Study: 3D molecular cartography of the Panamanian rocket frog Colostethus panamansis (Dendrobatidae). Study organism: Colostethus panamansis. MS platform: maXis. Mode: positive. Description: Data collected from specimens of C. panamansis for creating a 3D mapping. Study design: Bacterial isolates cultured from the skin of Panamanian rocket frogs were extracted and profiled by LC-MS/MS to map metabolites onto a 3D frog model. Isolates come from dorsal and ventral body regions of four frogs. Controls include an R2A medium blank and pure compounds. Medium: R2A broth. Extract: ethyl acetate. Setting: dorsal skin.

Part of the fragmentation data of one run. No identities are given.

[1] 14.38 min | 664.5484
111.1292 ... 9
129.0804 ... 7
130.1047 ... 11
175.0567 ... 10
195.1136 ... 6
217.1315 ... 10
230.8703 ... 5
244.1714 ... 5
246.1680 ... 7
251.0699 ... 6
254.2943 ... 8
260.1100 ... 5
285.2845 ... 12
298.1673 ... 6
359.1891 ... 5
361.6725 ... 8
382.1419 ... 6
394.1781 ... 5
395.0764 ... 7
429.9317 ... 5
434.4160 ... 6
521.5342 ... 7
523.5427 ... 100
524.5524 ... 32
525.5462 ... 10
555.1604 ... 6
590.8642 ... 6
622.1100 ... 46

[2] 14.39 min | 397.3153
112.0860 ... 6
130.0795 ... 5
138.0219 ... 5
156.0931 ... 5
163.0700 ... 5
175.0575 ... 9
219.1811 ... 6
230.9461 ... 5
234.1441 ... 30
249.2265 ... 7
256.0036 ... 6
267.1557 ... 5
275.1493 ... 5
287.0115 ... 6
291.2107 ... 64
294.2390 ... 7
295.2008 ... 7
310.0069 ... 6
312.2103 ... 6
319.2371 ... 5
335.0501 ... 5
336.2745 ... 100
337.2776 ... 18
339.0749 ... 5
350.2497 ... 7
366.1053 ... 6
371.0335 ... 6
395.1734 ... 5

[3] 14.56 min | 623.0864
126.0102 ... 5
205.0037 ... 4
269.9756 ... 5
287.9870 ... 4
289.9851 ... 10
290.9679 ... 5
291.9793 ... 6
292.9631 ... 6
311.9906 ... 5
332.0018 ... 12
333.9934 ... 4
350.0125 ... 5
352.0115 ... 10
352.9975 ... 4
354.0021 ... 7
394.0253 ... 26
396.0197 ... 4
414.0345 ... 17
415.0255 ... 5
416.0291 ... 15
456.0514 ... 23
458.0490 ... 6
476.0639 ... 23
478.0547 ... 42
540.0823 ... 100
541.0859 ... 9
558.0970 ... 34
559.0999 ... 4

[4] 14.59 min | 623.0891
126.0111 ... 6
205.0036 ... 4
245.9717 ... 4
269.9746 ... 5
287.9882 ... 7
289.9854 ... 8
290.0451 ... 4
291.9787 ... 7
309.9939 ... 6
330.0039 ... 4
332.0000 ... 15
334.0013 ... 5
352.0103 ... 13
354.0072 ... 5
374.0176 ... 6
394.0280 ... 27
396.0205 ... 4
414.0351 ... 20
416.0327 ... 19
456.0543 ... 21
458.0462 ... 6
476.0630 ... 27
478.0566 ... 45
540.0842 ... 100
541.0865 ... 17
558.0958 ... 35
559.1014 ... 4

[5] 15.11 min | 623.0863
126.0088 ... 4
269.9765 ... 5
287.9875 ... 4
289.9810 ... 9
290.9694 ... 5
292.9679 ... 3
330.0054 ... 5
331.9987 ... 15
333.9969 ... 4
350.0149 ... 4
352.0081 ... 9
354.0027 ... 5
374.0173 ... 5
392.0294 ... 4
394.0240 ... 25
414.0334 ... 15
416.0307 ... 12
456.0499 ... 21
458.0435 ... 7
476.0582 ... 25
478.0560 ... 35
479.0564 ... 5
540.0800 ... 100
541.0847 ... 13
558.0939 ... 32
559.0911 ... 4

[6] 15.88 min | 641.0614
152.0764 ... 78
203.0903 ... 49
248.1824 ... 58
255.1680 ... 48
306.0913 ... 53
371.0388 ... 51
403.1938 ... 47
404.2233 ... 47
406.6507 ... 47
443.0721 ... 50
451.9997 ... 58
470.9339 ... 51
478.3237 ... 48
490.7881 ... 52
494.2808 ... 55
503.2581 ... 51
506.2761 ... 51
540.6626 ... 47
554.0988 ... 53
558.8460 ... 50
562.6228 ... 50
584.6650 ... 50
585.5583 ... 47
585.7155 ... 55
595.6724 ... 51
602.0952 ... 100
621.9692 ... 46
630.0596 ... 55

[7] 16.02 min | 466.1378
112.0674 ... 14
125.0390 ... 7
142.0688 ... 10
152.0802 ... 13
153.0833 ... 8
174.1556 ... 9
178.0952 ... 72
179.0970 ... 18
190.0986 ... 34
192.0737 ... 8
196.0894 ... 7
208.1092 ... 50
208.1570 ... 8
209.1128 ... 10
213.0408 ... 7
236.1192 ... 16
246.1711 ... 7
249.1512 ... 8
254.1204 ... 100
255.1163 ... 13
264.0540 ... 9
285.0885 ... 7
285.2078 ... 12
306.0919 ... 7
353.7177 ... 6
356.7112 ... 7
372.8406 ... 9
447.9286 ... 7

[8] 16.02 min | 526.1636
99.0550 ... 9
120.0623 ... 7
143.1372 ... 8
152.0749 ... 100
153.0772 ... 18
156.0947 ... 12
162.1033 ... 7
165.0798 ... 7
166.1375 ... 8
194.0950 ... 20
197.1173 ... 11
218.1036 ... 11
246.1192 ... 9
255.1631 ... 12
278.1221 ... 9
292.0264 ... 9
294.1212 ... 8
296.1396 ... 7
314.1533 ... 62
315.1504 ... 18
331.0060 ... 8
358.0837 ... 8
371.0780 ... 7
402.0251 ... 8
462.9084 ... 7
466.9463 ... 10
471.7323 ... 8
523.0767 ... 7

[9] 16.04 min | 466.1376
111.0585 ... 10
115.0569 ... 8
152.0783 ... 19
170.0517 ... 8
178.0952 ... 61
185.0767 ... 7
190.0986 ... 25
196.1303 ... 8
204.1685 ... 8
208.1105 ... 73
230.0497 ... 7
236.1078 ... 43
239.0900 ... 7
254.1273 ... 100
255.1223 ... 11
255.1571 ... 7
299.0349 ... 8
300.9709 ... 9
306.9786 ... 8
312.1902 ... 8
363.0210 ... 9
367.1148 ... 12
377.2793 ... 7
381.1904 ... 8
385.2938 ... 9
411.9168 ... 9
415.0040 ... 8
444.2336 ... 8

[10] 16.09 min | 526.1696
96.0617 ... 5
112.9848 ... 5
120.0693 ... 7
135.0526 ... 5
152.0775 ... 100
164.0789 ... 5
176.0776 ... 8
179.1396 ... 5
181.1264 ... 5
194.0925 ... 26
195.1018 ... 4
230.1024 ... 5
232.1128 ... 4
259.1445 ... 4
260.0948 ... 4
260.1171 ... 5
260.1778 ... 4
278.1294 ... 13
296.1433 ... 12
297.1442 ... 8
300.0529 ... 4
313.1977 ... 4
314.1514 ... 46
315.1556 ... 8
362.0058 ... 4
457.2845 ... 4
461.4454 ... 5
462.3144 ... 4

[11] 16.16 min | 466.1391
99.0534 ... 5
104.0538 ... 4
133.0561 ... 4
135.0499 ... 4
152.0756 ... 9
153.0627 ... 6
154.0803 ... 4
174.0603 ... 5
178.0977 ... 26
184.0806 ... 4
190.1015 ... 31
191.1092 ... 4
192.0773 ... 4
208.1073 ... 19
217.1115 ... 5
227.1634 ... 4
236.1075 ... 20
254.1236 ... 100
255.1098 ... 6
283.1376 ... 5
313.1931 ... 4
313.8195 ... 4
316.1938 ... 5
376.2836 ... 4
377.1233 ... 5
425.9228 ... 5
433.4551 ... 6
435.9522 ... 6

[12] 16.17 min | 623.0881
126.0084 ... 5
269.9778 ... 5
287.9857 ... 5
289.9828 ... 7
290.9654 ... 5
311.9919 ... 5
330.0015 ... 4
331.9982 ... 12
352.0093 ... 7
354.0030 ... 6
374.0187 ... 4
394.0234 ... 26
396.0225 ... 6
414.0334 ... 15
416.0302 ... 15
456.0518 ... 19
458.0516 ... 6
476.0579 ... 24
478.0552 ... 38
479.0535 ... 5
540.0800 ... 100
541.0807 ... 14
558.0922 ... 36

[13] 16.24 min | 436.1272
97.0371 ... 9
126.0781 ... 8
157.9835 ... 9
178.0953 ... 100
179.1074 ... 13
183.9568 ... 7
196.0192 ... 7
197.0976 ... 7
199.1308 ... 7
206.0922 ... 9
218.1134 ... 8
224.1080 ... 88
225.1025 ... 8
226.0461 ... 11
227.0719 ... 8
252.0878 ... 7
286.9455 ... 7
288.0154 ... 7
302.9529 ... 9
306.0335 ... 18
307.0285 ... 10
321.0034 ... 8
333.9951 ... 7
344.0374 ... 8
361.0450 ... 8
384.0637 ... 8
392.2351 ... 7
420.0655 ... 8

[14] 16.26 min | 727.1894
104.0874 ... 7
111.0557 ... 5
130.1201 ... 5
144.0686 ... 4
152.0759 ... 100
153.0799 ... 14
170.0849 ... 5
174.0597 ... 10
258.1454 ... 6
295.1412 ... 4
301.1828 ... 5
314.1440 ... 5
362.0239 ... 6
363.7894 ... 5
364.1156 ... 22
365.1151 ... 6
368.1924 ... 5
422.1715 ... 5
449.0346 ... 5
452.0623 ... 7
467.0842 ... 4
469.2580 ... 5
499.0516 ... 5
501.1205 ... 5
563.4551 ... 5
622.0996 ... 6
651.0964 ... 5
677.3179 ... 5

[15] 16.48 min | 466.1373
112.0657 ... 13
128.0891 ... 9
137.0374 ... 8
140.0352 ... 8
152.0756 ... 23
153.0749 ... 10
161.0737 ... 8
178.0966 ... 48
190.0984 ... 28
192.1221 ... 8
208.1109 ... 78
209.1265 ... 8
209.1509 ... 8
212.0109 ... 7
216.1561 ... 7
236.1128 ... 27
250.0326 ... 7
254.1195 ... 100
255.1283 ... 12
264.0476 ... 8
303.9966 ... 7
307.1379 ... 6
308.0223 ... 6
312.9807 ... 8
343.8963 ... 8
401.0505 ... 9
402.0675 ... 7
429.0323 ... 7

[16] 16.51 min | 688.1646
97.0437 ... 4
150.1102 ... 5
152.0762 ... 100
153.0778 ... 15
159.1095 ... 5
222.1019 ... 6
242.0993 ... 4
243.1484 ... 5
279.1627 ... 5
314.1451 ... 10
315.1764 ... 5
330.0988 ... 5
364.1109 ... 27
386.1085 ... 6
400.0555 ... 4
402.0714 ... 5
446.1976 ... 5
511.2607 ... 7
522.2104 ... 6
530.8126 ... 5
536.3342 ... 5
547.2209 ... 5
562.7950 ... 4
591.6363 ... 5
613.3693 ... 5
622.1284 ... 5
623.0908 ... 4
678.0519 ... 5

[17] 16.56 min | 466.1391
128.0871 ... 7
150.0767 ... 7
152.0733 ... 26
172.9638 ... 6
178.0941 ... 45
179.0897 ... 6
190.0980 ... 39
208.1089 ... 37
215.0846 ... 9
232.9808 ... 5
236.1097 ... 36
236.1369 ... 7
241.0204 ... 7
254.0827 ... 10
254.1216 ... 100
255.1192 ... 11
256.1080 ... 7
269.0086 ... 6
300.7442 ... 6
306.0342 ... 7
328.9215 ... 6
354.6925 ... 9
357.2065 ... 6
363.1534 ... 8
368.0741 ... 6
381.0499 ... 5
441.9785 ... 6
456.0691 ... 6

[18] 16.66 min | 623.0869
269.9718 ... 5
289.9817 ... 7
290.9662 ... 5
291.9766 ... 4
330.0027 ... 4
331.9985 ... 12
333.9961 ... 5
352.0063 ... 10
354.0032 ... 4
374.0136 ... 4
394.0233 ... 22
412.0367 ... 4
414.0298 ... 16
416.0263 ... 14
456.0478 ... 22
458.0443 ... 8
476.0572 ... 25
478.0525 ... 41
479.0506 ... 4
540.0775 ... 100
541.0787 ... 13
558.0895 ... 35

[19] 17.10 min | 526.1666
99.0556 ... 8
112.0657 ... 8
117.0708 ... 11
135.0491 ... 9
136.0316 ... 6
148.0844 ... 7
152.0766 ... 100
153.0799 ... 16
164.0788 ... 14
168.0857 ... 6
176.0754 ... 17
188.0819 ... 8
190.0660 ... 9
194.0911 ... 46
195.0311 ... 10
196.0885 ... 6
208.0991 ... 8
213.0345 ... 7
218.0964 ... 16
230.0882 ... 10
260.1166 ... 7
270.0187 ... 8
273.8708 ... 8
278.1269 ... 15
296.1351 ... 31
314.1481 ... 60
315.1426 ... 8
339.1271 ... 6

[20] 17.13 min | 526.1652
127.0542 ... 9
136.0773 ... 6
145.0614 ... 5
152.0773 ... 100
152.1094 ... 6
153.0585 ... 8
165.0244 ... 9
176.0044 ... 6
176.0754 ... 10
194.0926 ... 14
204.1027 ... 7
213.0504 ... 7
215.0631 ... 7
218.0925 ... 8
222.0984 ... 6
235.0866 ... 5
260.1006 ... 7
268.1370 ... 9
278.1213 ... 12
296.1373 ... 22
297.1379 ... 11
314.1521 ... 39
344.9384 ... 5
373.2035 ... 5
402.0859 ... 6
408.0684 ... 5
419.8586 ... 6
469.3174 ... 6

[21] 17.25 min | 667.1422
97.0404 ... 5
151.0682 ... 5
152.0770 ... 13
222.1355 ... 5
354.6594 ... 5
364.1380 ... 4
442.0078 ... 5
450.8409 ... 5
478.0565 ... 7
482.1890 ... 5
486.3137 ... 5
491.9006 ... 4
518.1068 ... 6
540.0823 ... 5
540.1088 ... 5
564.3189 ... 5
569.9806 ... 4
582.1044 ... 4
622.1065 ... 100
623.0933 ... 10
623.1285 ... 13
657.0812 ... 6

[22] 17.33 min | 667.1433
152.0783 ... 6
162.0892 ... 7
268.9634 ... 5
331.1669 ... 5
352.0055 ... 5
369.9369 ... 7
372.0824 ... 5
397.1028 ... 5
400.9913 ... 6
427.8523 ... 11
437.2176 ... 6
437.8908 ... 5
440.0125 ... 6
473.9200 ... 5
476.1191 ... 6
494.0758 ... 5
540.0677 ... 8
553.5028 ... 7
559.1192 ... 6
622.1164 ... 100
623.1140 ... 11
623.1746 ... 7

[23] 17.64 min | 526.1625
137.0146 ... 5
144.0717 ... 7
152.0750 ... 100
153.0739 ... 18
156.8179 ... 6
164.0794 ... 10
176.0788 ... 16
178.0401 ... 6
194.0907 ... 21
207.0810 ... 5
225.8916 ... 8
230.0998 ... 10
248.1078 ... 6
260.8444 ... 5
278.1339 ... 12
293.8459 ... 5
296.1317 ... 11
299.3212 ... 5
314.1495 ... 32
315.1521 ... 9
333.8538 ... 5
348.8912 ... 8
353.0322 ... 6
416.8627 ... 5
440.4604 ... 7
453.0040 ... 6
461.9188 ... 5
471.0364 ... 6

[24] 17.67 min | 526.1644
127.0529 ... 4
135.0445 ... 3
152.0755 ... 100
153.0781 ... 6
164.0750 ... 4
176.0817 ... 10
194.0938 ... 15
195.0988 ... 3
214.1002 ... 4
218.0977 ... 4
230.0940 ... 3
232.1139 ... 7
248.1025 ... 3
262.1069 ... 3
278.1208 ... 18
294.8547 ... 4
296.1318 ... 8
297.1330 ... 3
314.1489 ... 25
315.1553 ... 8
327.0822 ... 3
328.0709 ... 4
329.8717 ... 3
364.0061 ... 3
368.8925 ... 5
409.9815 ... 5
450.1808 ... 5
460.5078 ... 5

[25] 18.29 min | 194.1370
98.1087 ... 2
107.0623 ... 79
108.0611 ... 6
135.0599 ... 100
136.0634 ... 10
171.0333 ... 6
172.0470 ... 2
172.0721 ... 2
194.1399 ... 10

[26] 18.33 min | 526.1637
97.0389 ... 2
110.0505 ... 3
112.0678 ... 5
115.0524 ... 2
117.0705 ... 2
120.0601 ... 4
152.0754 ... 100
153.0744 ... 7
164.0769 ... 4
168.0916 ... 2
176.0777 ... 7
177.0772 ... 4
178.1008 ... 2
194.0916 ... 13
213.0453 ... 9
216.1136 ... 2
230.0964 ... 3
232.1169 ... 3
236.1065 ... 2
241.1062 ... 2
248.1104 ... 3
260.1066 ... 4
268.1357 ... 3
278.1234 ... 4
296.1353 ... 25
314.1490 ... 65
315.1475 ... 5
516.6247 ... 2

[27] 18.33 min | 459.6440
95.0646 ... 8
97.0422 ... 19
110.0845 ... 12
112.0614 ... 10
116.0527 ... 11
136.0783 ... 58
138.0758 ... 8
150.0602 ... 8
152.0747 ... 100
153.0729 ... 19
170.0039 ... 9
177.0175 ... 8
195.1404 ... 12
197.1585 ... 11
198.1681 ... 9
248.1954 ... 10
250.1200 ... 8
265.1564 ... 8
283.1077 ... 10
312.0955 ... 8
346.1027 ... 8
348.1076 ... 14
360.2371 ... 10
373.2389 ... 7
388.7258 ... 8
430.0121 ... 9
443.7233 ... 10
454.0439 ... 8

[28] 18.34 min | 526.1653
98.9959 ... 5
117.0692 ... 2
120.0599 ... 4
120.0944 ... 2
127.0522 ... 2
130.0665 ... 2
135.0479 ... 2
137.0171 ... 2
148.0773 ... 2
152.0757 ... 100
153.0766 ... 7
176.0777 ... 4
188.0811 ... 2
194.0898 ... 11
195.0291 ... 3
213.0439 ... 9
232.1108 ... 3
248.1036 ... 3
250.1201 ... 2
260.1086 ... 3
278.1228 ... 9
296.1329 ... 11
314.1484 ... 36
315.1569 ... 5
347.1707 ... 3

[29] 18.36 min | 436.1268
102.0669 ... 4
109.0558 ... 5
110.0826 ... 4
130.0641 ... 9
131.0683 ... 6
136.0852 ... 5
152.0737 ... 9
166.0744 ... 5
174.0431 ... 5
178.0948 ... 100
179.0972 ... 10
206.0914 ... 6
221.1223 ... 4
223.1327 ... 5
224.1067 ... 96
225.1137 ... 11
226.1095 ... 7
246.1057 ... 4
247.0924 ... 4
255.0698 ... 4
255.1441 ... 4
261.1616 ... 5
303.1482 ... 4
324.2324 ... 5
389.2331 ... 5
390.2278 ... 6
419.0522 ... 6
433.3101 ... 4

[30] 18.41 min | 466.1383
112.0657 ... 14
118.0837 ... 9
128.0734 ... 7
130.0814 ... 8
136.1223 ... 7
137.0621 ... 7
140.0374 ... 6
150.1331 ... 10
152.0769 ... 17
155.0064 ... 7
178.0899 ... 34
190.0965 ... 28
191.0626 ... 7
208.1078 ... 70
213.0563 ... 10
221.2697 ... 7
223.1443 ... 6
236.1053 ... 30
252.1761 ... 7
254.1201 ... 100
255.1202 ... 12
267.1942 ... 7
285.1041 ... 6
352.2381 ... 7
367.0752 ... 6
371.2108 ... 7
395.2110 ... 10
424.2867 ... 8

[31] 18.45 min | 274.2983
102.1057 ... 22
105.0819 ... 11
106.0985 ... 37
107.0997 ... 17
111.0537 ... 11
135.0943 ... 8
146.0773 ... 10
162.1159 ... 7
166.0996 ... 8
167.9353 ... 8
179.0150 ... 8
181.0692 ... 8
185.0946 ... 12
191.1560 ... 8
202.0782 ... 9
230.1662 ... 17
230.2707 ... 28
247.0505 ... 12
256.2955 ... 100
257.2982 ... 24
258.1695 ... 11
262.1077 ... 7
267.8895 ... 10

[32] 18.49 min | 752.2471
110.0826 ... 10
118.9840 ... 7
120.0953 ... 8
127.0992 ... 11
130.1039 ... 8
152.0739 ... 40
153.0756 ... 12
194.0877 ... 13
226.1508 ... 8
238.1586 ... 7
260.0901 ... 9
267.1641 ... 7
278.1244 ... 8
294.9625 ... 8
296.1207 ... 10
314.1481 ... 100
315.1503 ... 9
348.1304 ... 9
371.0771 ... 10
371.1208 ... 7
469.2465 ... 7
482.2376 ... 8
500.1401 ... 26
533.1298 ... 7
582.0822 ... 8
622.0978 ... 14
623.0995 ... 10
651.2054 ... 9

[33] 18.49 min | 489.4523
109.0441 ... 6
113.0466 ... 5
121.1027 ... 7
122.0871 ... 5
127.1102 ... 5
139.1522 ... 7
142.9562 ... 9
147.0600 ... 5
152.0748 ... 8
164.9408 ... 5
168.1057 ... 5
178.1096 ... 6
195.0231 ... 5
213.0394 ... 5
227.0903 ... 9
276.0974 ... 6
278.1288 ... 7
280.1346 ... 5
296.1373 ... 7
312.0315 ... 5
314.0950 ... 5
316.2046 ... 6
358.2425 ... 6
373.2705 ... 5
385.1392 ... 5
444.4038 ... 100
445.4040 ... 29
446.4173 ... 8

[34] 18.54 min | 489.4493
111.0912 ... 5
123.1324 ... 6
136.0824 ... 4
152.0695 ... 8
176.1329 ... 6
181.0900 ... 5
192.0874 ... 6
201.1533 ... 4
209.1175 ... 5
213.0377 ... 6
213.0590 ... 5
216.1471 ... 4
227.0999 ... 6
228.9568 ... 6
235.1468 ... 5
264.1603 ... 6
267.1476 ... 5
272.2077 ... 4
351.3149 ... 4
369.3202 ... 5
372.1436 ... 4
414.1649 ... 4
426.3853 ... 4
439.0877 ... 4
444.4030 ... 100
445.4038 ... 27
446.3944 ... 17
471.4654 ... 5

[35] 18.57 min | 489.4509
97.0392 ... 6
109.0433 ... 6
115.0890 ... 6
120.9709 ... 7
130.0691 ... 6
136.0644 ... 5
149.0775 ... 5
178.1013 ... 7
191.0729 ... 6
196.1459 ... 5
204.1054 ... 5
213.0432 ... 10
227.0976 ... 7
245.1705 ... 7
257.1209 ... 6
266.8738 ... 6
287.0914 ... 6
375.2055 ... 5
391.1795 ... 5
427.4059 ... 5
429.4079 ... 6
430.2336 ... 6
443.0029 ... 5
443.4571 ... 6
444.2639 ... 11
444.4070 ... 100
445.4033 ... 46
446.4119 ... 16

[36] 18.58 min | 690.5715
112.1348 ... 9
123.1273 ... 7
132.9340 ... 8
133.0042 ... 6
133.0798 ... 7
137.1452 ... 10
152.1094 ... 7
164.8486 ... 9
164.9400 ... 8
212.0851 ... 7
212.1282 ... 7
213.0464 ... 6
214.0996 ... 6
235.1328 ... 7
236.1034 ... 9
237.2541 ... 8
239.2701 ... 10
254.1217 ... 23
274.1167 ... 6
311.2980 ... 15
317.1334 ... 7
346.1949 ... 11
390.1206 ... 6
500.3582 ... 6
549.5583 ... 100
550.5566 ... 32
551.5634 ... 15
622.1094 ... 19

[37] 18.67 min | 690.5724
95.0982 ... 3
97.1101 ... 5
107.1000 ... 3
109.1149 ... 3
120.0992 ... 3
121.1175 ... 8
135.1366 ... 7
137.0643 ... 3
152.0757 ... 5
155.0878 ... 3
208.1146 ... 3
223.1587 ... 3
237.2506 ... 12
239.2630 ... 12
245.1217 ... 3
280.2993 ... 6
282.3120 ... 8
285.1826 ... 3
313.2926 ... 4
502.8108 ... 3
524.5430 ... 3
549.5536 ... 100
550.5571 ... 31
551.5640 ... 20
552.5591 ... 3
587.2852 ... 4
622.1110 ... 3
636.3226 ... 3

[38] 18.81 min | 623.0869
269.9695 ... 6
289.9792 ... 7
290.9650 ... 4
291.9734 ... 5
329.9984 ... 5
331.9938 ... 13
333.9900 ... 5
352.0013 ... 8
354.0039 ... 5
374.0106 ... 5
394.0203 ... 24
414.0279 ... 15
416.0243 ... 12
456.0447 ... 20
458.0395 ... 5
476.0523 ... 24
478.0484 ... 38
479.0518 ... 5
540.0729 ... 100
541.0774 ... 13
558.0854 ... 35
559.0886 ... 5

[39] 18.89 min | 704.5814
95.0990 ... 6
96.1077 ... 4
123.1338 ... 7
125.1447 ... 5
135.1335 ... 15
151.1627 ... 4
155.0245 ... 4
174.0584 ... 4
195.1265 ... 6
209.0988 ... 4
213.1481 ... 4
233.2555 ... 4
239.2637 ... 15
288.1306 ... 4
290.1387 ... 4
294.3221 ... 4
313.3071 ... 6
314.3119 ... 5
357.2163 ... 4
359.1142 ... 4
386.1971 ... 5
391.1613 ... 4
412.9719 ... 5
561.5465 ... 20
562.5507 ... 8
563.5692 ... 100
564.5691 ... 37
565.5632 ... 9

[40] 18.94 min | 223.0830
95.0621 ... 33
115.0675 ... 30
119.0097 ... 22
119.0911 ... 42
124.0638 ... 30
133.1100 ... 23
148.0987 ... 22
164.1030 ... 26
165.0096 ... 21
180.1299 ... 21
181.9844 ... 32
187.9955 ... 33
191.0209 ... 59
197.0101 ... 25
207.0556 ... 71
208.0701 ... 19
209.0128 ... 19
209.0358 ... 100
209.1497 ... 22
210.0389 ... 45
214.0394 ... 20

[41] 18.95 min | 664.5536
95.0964 ... 4
97.1158 ... 5
109.1151 ... 7
136.0992 ... 4
137.1489 ... 5
138.9221 ... 5
141.1210 ... 5
191.1278 ... 4
211.2345 ... 13
235.1562 ... 4
239.2675 ... 4
285.2751 ... 7
293.1577 ... 4
323.1918 ... 6
342.2028 ... 4
351.2577 ... 4
355.1787 ... 4
366.1703 ... 5
379.2587 ... 5
442.1597 ... 5
523.5363 ... 100
524.5352 ... 31
525.5424 ... 6
538.2490 ... 5
543.3412 ... 4
552.4314 ... 4
578.1608 ... 5
622.1011 ... 14

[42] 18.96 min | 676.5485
95.0987 ... 6
125.1094 ... 4
135.0968 ... 5
139.0921 ... 4
142.9587 ... 4
146.0443 ... 7
157.1611 ... 4
190.2031 ... 4
219.2374 ... 6
225.2528 ... 5
237.2499 ... 7
265.1786 ... 4
279.1941 ... 5
280.2971 ... 10
299.2949 ... 6
311.2980 ... 4
316.1067 ... 4
331.0408 ... 4
362.1562 ... 5
381.3452 ... 4
482.3492 ... 4
493.3109 ... 7
535.4700 ... 4
535.5373 ... 100
536.5413 ... 29
537.5399 ... 20
537.5892 ... 4
673.4167 ... 4

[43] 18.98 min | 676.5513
95.0969 ... 6
99.0925 ... 4
99.1324 ... 4
111.0966 ... 4
123.0621 ... 4
135.0947 ... 6
135.1308 ... 8
177.1861 ... 4
209.1459 ... 6
210.2483 ... 4
225.2446 ... 15
237.2524 ... 8
251.2084 ... 4
294.1143 ... 4
300.2959 ... 5
311.3002 ... 5
365.1373 ... 4
395.2273 ... 3
422.3444 ... 4
453.1307 ... 4
494.3168 ... 5
535.5370 ... 100
536.5424 ... 23
537.5538 ... 13
554.2424 ... 4
612.5272 ... 4
626.0803 ... 5
634.4951 ... 5

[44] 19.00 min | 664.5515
109.1171 ... 4
111.0918 ... 5
142.9579 ... 4
143.1351 ... 4
184.0706 ... 4
194.2241 ... 4
209.0390 ... 4
209.1044 ... 4
209.1384 ... 4
211.2255 ... 10
221.1189 ... 5
233.1825 ... 4
237.1426 ... 5
239.2607 ... 5
240.2771 ... 4
241.1041 ... 4
254.2757 ... 4
268.7029 ... 4
282.3078 ... 5
314.3112 ... 5
359.1827 ... 5
368.2469 ... 4
523.5386 ... 100
524.5391 ... 29
525.5461 ... 11
549.2963 ... 4
622.0922 ... 4
662.3740 ... 4

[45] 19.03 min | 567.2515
125.0338 ... 17
161.1109 ... 17
174.1143 ... 18
193.1083 ... 17
205.0858 ... 25
208.1408 ... 18
211.0564 ... 17
244.9711 ... 19
265.9695 ... 18
266.1091 ... 17
282.3065 ... 36
299.3316 ... 45
299.3672 ... 17
312.9713 ... 22
315.9669 ... 36
337.1496 ... 20
339.9546 ... 25
341.9939 ... 23
355.2859 ... 19
359.9819 ... 22
360.1025 ... 18
383.0634 ... 18
431.2502 ... 19
477.2617 ... 100
485.2564 ... 19
521.2603 ... 20
564.4045 ... 19
565.2568 ... 34

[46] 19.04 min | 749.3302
97.0761 ... 25
109.1109 ... 24
117.0081 ... 27
120.0871 ... 28
132.0827 ... 26
150.0836 ... 26
164.9375 ... 26
172.0916 ... 25
195.1301 ... 24
245.1235 ... 25
249.0739 ... 38
251.1223 ... 25
277.1373 ... 34
290.1975 ... 25
302.1424 ... 32
314.1473 ... 39
316.1542 ... 23
380.2121 ... 25
417.1918 ... 35
424.3127 ... 28
569.3459 ... 57
581.0980 ... 24
604.6063 ... 60
659.3414 ... 100
660.3331 ... 35
668.5858 ... 28
703.3342 ... 43
704.3545 ... 36

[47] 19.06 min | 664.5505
95.0953 ... 5
111.1266 ... 4
185.0708 ... 4
211.2291 ... 20
236.0311 ... 4
237.1358 ... 4
239.2652 ... 9
240.0132 ... 6
240.2622 ... 4
252.1705 ... 4
254.2801 ... 14
255.1849 ... 5
266.1303 ... 5
279.1952 ... 6
282.3081 ... 6
286.2849 ... 4
313.3376 ... 4
333.2423 ... 6
345.1895 ... 4
353.3414 ... 5
364.2815 ... 4
374.3752 ... 5
388.2181 ... 4
391.2614 ... 5
523.5342 ... 100
524.5414 ... 38
525.5441 ... 8
622.1029 ... 11

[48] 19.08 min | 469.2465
128.1002 ... 100
134.0599 ... 81
138.0821 ... 71
144.1169 ... 70
158.1670 ... 44
161.1057 ... 87
171.1167 ... 46
177.0536 ... 66
179.0359 ... 46
179.1503 ... 53
200.1249 ... 44
236.9524 ... 44
248.0309 ... 46
269.1628 ... 49
272.1151 ... 57
288.1468 ... 46
294.0983 ... 44
297.2226 ... 52
305.0667 ... 84
306.2283 ... 80
322.9627 ... 44
323.1886 ... 82
354.0565 ... 44
373.1989 ... 52
393.2496 ... 50
423.2452 ... 63
428.2768 ... 46
467.3173 ... 78

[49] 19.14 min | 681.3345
111.0190 ... 16
118.0957 ... 10
173.1004 ... 38
186.1337 ... 10
253.0878 ... 13
259.1596 ... 11
268.2933 ... 13
287.1839 ... 18
307.1853 ... 11
311.2920 ... 15
314.3124 ... 11
325.2275 ... 10
335.2791 ... 12
337.2793 ... 10
339.1365 ... 10
347.1365 ... 10
403.1211 ... 10
494.1514 ... 10
536.5449 ... 21
537.5485 ... 32
545.3458 ... 22
590.3361 ... 20
591.3456 ... 100
592.3444 ... 28
593.3582 ... 10
635.3362 ... 52
636.3543 ... 25
679.4763 ... 14

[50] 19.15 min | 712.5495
111.1325 ... 12
120.9821 ... 21
121.1210 ... 7
123.1313 ... 11
158.0979 ... 5
164.0273 ... 36
229.1560 ... 6
265.2866 ... 8
295.1465 ... 6
305.2527 ... 5
339.3319 ... 6
340.3215 ... 6
344.1842 ... 5
413.2657 ... 10
419.3655 ... 6
444.1457 ... 6
468.1245 ... 6
547.5587 ... 7
549.5565 ... 26
550.5351 ... 5
550.5887 ... 5
571.5356 ... 36
572.5473 ... 13
573.5670 ... 6
575.5703 ... 100
576.5815 ... 6
669.5240 ... 28
710.4154 ... 6

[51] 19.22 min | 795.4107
111.0986 ... 44
118.1011 ... 27
167.1288 ... 28
168.0004 ... 44
169.2128 ... 32
170.1034 ... 29
181.1457 ... 32
208.9087 ... 34
213.1236 ... 30
222.0788 ... 37
254.1738 ... 27
264.1154 ... 31
267.1644 ... 34
322.2436 ... 41
373.1734 ... 27
395.2534 ... 29
421.3160 ... 31
450.2927 ... 27
470.2869 ... 26
493.4886 ... 55
544.2035 ... 32
550.5519 ... 36
659.4119 ... 74
705.4221 ... 100
706.4320 ... 35
721.4611 ... 26
734.5577 ... 30
749.4359 ... 37
